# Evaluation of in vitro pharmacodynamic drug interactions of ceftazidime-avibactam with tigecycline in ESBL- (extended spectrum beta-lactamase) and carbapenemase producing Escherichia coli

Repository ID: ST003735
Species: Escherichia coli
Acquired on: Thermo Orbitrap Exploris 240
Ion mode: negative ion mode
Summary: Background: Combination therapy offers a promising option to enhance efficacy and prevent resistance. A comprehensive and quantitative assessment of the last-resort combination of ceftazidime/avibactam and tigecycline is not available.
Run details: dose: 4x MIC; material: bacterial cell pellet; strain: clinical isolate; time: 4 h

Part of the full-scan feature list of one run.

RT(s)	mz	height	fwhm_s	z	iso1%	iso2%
345	61.018	2.1e6	8	-	-	-
345	297.244	1.8e5	142	-	-	-
346	176.826	1.5e5	7	-	-	-
348	136.863	5.4e5	10	-	-	-
349	146.966	1.9e6	3	-	-	-
350	141.017	1.7e6	12	-	-	-
350	156.991	5.2e5	26	-	-	-
350	174.829	5.0e5	11	-	-	-
350	106.041	2.6e5	2	-	-	-
350	224.871	2.5e5	12	1	11	40
350	73.030	5.1e5	9	-	-	-
350	222.874	3.0e5	13	-	-	-
350	203.845	1.1e5	9	-	-	-
350	225.088	8.7e4	8	-	-	-
350	162.940	8.0e4	78	-	-	-
351	61.018	2.0e6	4	-	-	-
351	201.848	5.8e5	9	-	-	-
351	184.919	8.7e4	25	-	-	-
352	168.836	1.6e6	18	-	-	-
352	172.830	1.2e6	18	1	10	16
352	136.863	5.2e5	3	-	-	-
352	132.868	2.1e6	10	-	-	-
353	170.092	6.5e5	5	-	-	-
353	203.083	1.1e5	9	-	-	-
354	179.038	9.5e4	8	-	-	-
354	212.835	9.0e4	66	-	-	-
354	296.074	1.8e5	5	1	12	-
355	61.018	2.0e6	3	-	-	-
357	61.018	2.0e6	2	-	-	-
357	89.025	4.6e5	10	-	-	-
358	176.093	3.8e5	9	1	9	-
359	134.865	1.2e6	16	-	-	-
359	136.863	6.8e5	9	-	-	-
359	155.874	9.9e4	59	-	-	-
359	217.003	7.7e5	109	-	-	-
359	170.092	6.3e5	11	-	-	-
359	112.986	1.7e5	289	-	-	-
360	227.104	1.2e5	6	1	10	-
360	223.799	1.2e6	79	-	-	-
360	240.970	9.4e5	90	-	-	-
360	242.967	5.2e5	90	-	-	-
361	61.018	2.1e6	10	-	-	-
362	106.041	3.2e5	3	-	-	-
362	197.852	1.6e6	3	-	-	-
364	73.030	5.4e5	31	-	-	-
365	141.017	1.8e6	17	-	-	-
365	243.900	8.7e4	6	-	-	-
365	137.025	8.6e4	6	-	-	-
367	201.848	8.0e5	9	-	-	-
367	222.874	2.7e5	7	-	-	-
367	224.871	2.1e5	7	1	11	41
367	176.826	3.9e5	10	-	-	-
367	214.833	9.3e4	65	-	-	-
368	234.976	3.5e5	107	-	-	-
369	137.105	7.8e5	12	-	-	-
369	123.902	4.8e5	79	-	-	-
369	203.845	1.4e5	9	-	-	-
370	231.979	1.2e5	89	-	-	-
371	239.805	6.1e5	8	-	-	-
371	267.748	2.7e5	6	-	-	-
371	245.798	2.5e5	7	-	-	-
371	78.919	1.5e5	3	-	-	-
372	241.802	9.9e5	8	1	6	75
372	80.917	1.6e5	3	-	-	-
372	236.971	1.3e5	105	-	-	-
372	247.796	7.9e4	7	-	-	-
372	218.778	1.0e6	6	1	10	40
372	132.868	7.9e5	3	-	-	-
372	106.041	4.3e5	3	-	-	-
372	83.025	4.0e5	78	-	-	-
372	269.746	1.9e5	6	-	-	-
372	287.750	1.3e5	5	-	-	-
372	285.752	1.3e5	5	-	-	-
372	265.750	1.3e5	7	-	-	-
373	212.786	1.8e6	6	-	-	-
373	222.765	1.8e6	5	-	-	-
373	224.763	1.3e6	5	-	-	-
373	260.731	1.0e6	4	1	6	62
373	258.733	9.1e5	4	-	-	-
373	220.767	6.8e5	5	-	-	-
373	256.735	3.5e5	4	-	-	-
373	226.761	2.8e5	5	-	-	-
373	167.852	2.8e5	6	-	-	-
373	264.726	2.2e5	4	-	-	-
373	282.085	1.6e5	6	1	15	-
373	171.848	1.3e5	6	-	-	-
373	304.680	1.2e5	4	-	-	-
373	302.683	8.0e4	4	-	-	-
374	180.813	1.3e6	8	-	-	-
374	169.850	3.7e5	6	-	-	-
374	337.868	1.5e5	6	-	-	-
374	377.822	8.5e4	4	-	-	-
374	379.819	8.1e4	4	-	-	-
374	232.119	8.0e4	4	-	-	-
374	306.678	7.7e4	4	-	-	-
374	61.018	2.1e6	9	-	-	-
374	333.872	5.1e5	5	1	5	79
374	172.832	3.9e5	16	-	-	-
374	331.874	3.4e5	4	-	-	-
374	182.811	3.2e5	8	-	-	-
374	78.919	2.2e5	4	-	-	-
374	327.858	7.7e4	4	-	-	-
375	296.069	1.3e5	10	-	-	-
375	179.038	1.2e5	23	-	-	-
375	312.047	7.9e4	11	-	-	-
375	331.105	2.1e5	7	-	-	-
375	153.061	1.4e5	9	-	-	-
376	136.863	5.5e5	4	-	-	-
376	153.054	3.7e5	9	-	-	-
376	252.035	2.0e5	12	-	-	-
376	285.905	1.3e5	7	-	-	-
376	347.079	1.2e5	7	-	-	-
376	648.339	1.0e5	10	1	43	-
376	105.051	7.8e4	9	-	-	-
377	239.035	3.3e5	11	-	-	-
377	356.172	1.8e5	11	1	23	-
377	212.016	1.1e5	13	-	-	-
377	314.944	1.0e5	8	-	-	-
377	194.878	8.7e4	16	-	-	-
377	289.922	1.6e6	8	1	8	48
377	287.925	1.4e6	8	-	-	-
377	148.044	1.0e6	10	-	-	-
377	236.061	4.7e5	12	-	-	-
377	156.054	3.8e5	11	-	-	-
377	293.917	3.1e5	8	-	-	-
377	283.908	2.1e5	9	-	-	-
377	281.911	1.8e5	8	-	-	-
377	316.941	9.3e4	9	-	-	-
378	136.863	6.2e5	8	-	-	-
378	125.900	2.3e5	112	-	-	-
379	106.041	2.4e5	2	-	-	-
380	232.976	7.5e4	48	-	-	-
381	61.018	2.1e6	13	-	-	-
381	281.099	8.0e5	6	1	11	-
382	137.105	5.8e5	11	-	-	-
382	353.968	4.0e5	6	1	13	64
382	357.963	8.3e4	6	-	-	-
382	351.971	3.5e5	6	1	9	-
384	61.018	2.0e6	3	-	-	-
384	132.868	2.2e6	3	-	-	-
384	141.017	1.8e6	12	-	-	-
384	173.831	4.8e5	9	-	-	-
385	179.038	1.0e5	11	-	-	-
385	61.018	2.1e6	4	-	-	-
385	182.922	9.1e4	5	-	-	-
387	61.018	2.0e6	3	-	-	-
387	199.851	6.0e5	29	-	-	-
387	171.834	5.9e5	5	-	-	-
387	136.863	5.4e5	2	-	-	-
387	227.794	1.4e5	69	-	-	-
387	200.850	1.5e5	27	-	-	-
387	222.874	9.9e4	21	-	-	-
388	123.902	5.5e5	33	-	-	-
388	89.025	5.3e5	27	-	-	-
389	203.845	9.6e4	25	-	-	-
389	170.829	9.5e4	17	-	-	-
389	224.871	8.1e4	17	-	-	-
389	173.831	5.9e5	7	-	-	-
390	168.840	1.2e5	6	-	-	-
391	61.018	2.1e6	7	-	-	-
392	132.868	2.2e6	10	-	-	-
392	136.863	5.6e5	7	-	-	-
392	73.030	5.4e5	12	-	-	-
392	179.038	9.6e4	2	-	-	-
394	223.799	1.0e6	69	-	-	-
394	221.801	8.9e5	69	-	-	-
394	180.924	2.9e5	15	1	5	-
394	167.837	1.0e5	3	-	-	-
394	245.845	9.4e4	49	-	-	-
394	173.831	6.0e5	4	1	3	32
395	328.046	1.5e5	4	1	11	-
395	106.041	1.4e5	4	-	-	-
395	179.038	1.2e5	4	-	-	-
395	170.837	1.1e5	12	-	-	-
395	170.838	1.1e5	25	-	-	-
397	89.025	6.0e5	9	-	-	-
397	136.863	5.8e5	2	-	-	-
398	132.868	2.2e6	3	-	-	-
398	61.018	2.0e6	2	-	-	-
398	198.853	2.2e5	3	-	-	-
398	167.837	1.9e5	6	-	-	-
398	175.829	1.8e5	22	-	-	-
399	288.193	8.3e4	7	-	-	-
400	156.991	5.8e5	45	-	-	-
400	225.796	5.3e5	69	-	-	-
400	243.900	8.4e4	19	-	-	-
400	61.018	2.1e6	3	-	-	-
401	136.863	5.8e5	11	-	-	-
402	73.030	5.6e5	5	-	-	-
403	173.831	6.2e5	14	-	-	-
403	167.837	2.3e5	6	1	12	-
403	247.843	1.0e5	34	-	-	-
404	89.025	6.7e5	14	-	-	-
405	61.018	2.1e6	5	-	-	-
405	132.868	2.3e6	10	-	-	-
405	141.017	1.9e6	24	-	-	-
405	213.125	2.7e5	7	1	11	-
407	121.089	8.8e5	3	-	-	-
409	121.089	2.0e6	2	-	-	-
410	106.041	3.7e5	2	-	-	-
